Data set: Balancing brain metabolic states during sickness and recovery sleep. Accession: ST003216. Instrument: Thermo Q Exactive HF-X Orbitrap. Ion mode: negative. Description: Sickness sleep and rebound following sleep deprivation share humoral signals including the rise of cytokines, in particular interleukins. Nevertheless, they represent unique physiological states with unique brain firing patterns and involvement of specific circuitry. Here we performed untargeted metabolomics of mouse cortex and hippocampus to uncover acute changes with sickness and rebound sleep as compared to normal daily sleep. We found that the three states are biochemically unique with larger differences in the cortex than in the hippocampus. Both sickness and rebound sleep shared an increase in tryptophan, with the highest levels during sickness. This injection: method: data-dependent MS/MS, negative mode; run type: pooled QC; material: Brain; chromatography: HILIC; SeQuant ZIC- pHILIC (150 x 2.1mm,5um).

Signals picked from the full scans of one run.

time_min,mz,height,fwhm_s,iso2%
9.51,343.020,3.8e6,6,-
9.51,271.932,1.7e6,8,-
9.51,300.049,1.4e6,8,-
9.52,87.045,3.9e6,12,-
9.52,84.009,2.0e6,24,-
9.52,146.046,1.8e6,7,-
9.52,348.909,1.3e6,7,6
9.52,178.884,5.4e5,9,-
9.53,194.906,6.3e6,10,-
9.53,115.076,5.6e6,13,-
9.53,495.042,2.4e6,7,-
9.53,195.906,9.2e5,28,-
9.53,272.883,9.0e5,27,-
9.55,171.139,2.0e6,20,-
9.55,89.024,1.8e6,12,-
9.56,428.026,2.4e6,8,-
9.56,274.104,2.0e6,8,-
9.56,487.100,1.9e6,8,-
9.56,174.088,8.9e5,8,-
9.56,131.082,7.1e5,7,-
9.58,422.954,6.0e6,9,3
9.58,117.929,2.4e6,10,-
9.58,647.065,1.1e6,7,-
9.59,229.012,4.3e6,5,2
9.59,168.991,9.3e5,3,-
9.61,101.061,4.9e6,13,-
9.61,102.056,1.1e6,11,-
9.61,334.125,7.7e5,9,-
9.61,328.937,7.4e5,8,-
9.62,112.052,3.3e6,5,-
9.62,146.046,1.3e6,18,-
9.62,294.831,1.2e6,22,-
9.62,493.027,6.2e5,7,-
9.63,99.009,9.1e5,10,-
9.63,118.927,6.5e5,29,-
9.65,115.076,5.6e6,3,-
9.65,143.108,4.2e6,16,-
9.65,73.029,3.7e6,23,-
9.65,216.854,2.2e6,24,-
9.65,84.009,2.1e6,3,-
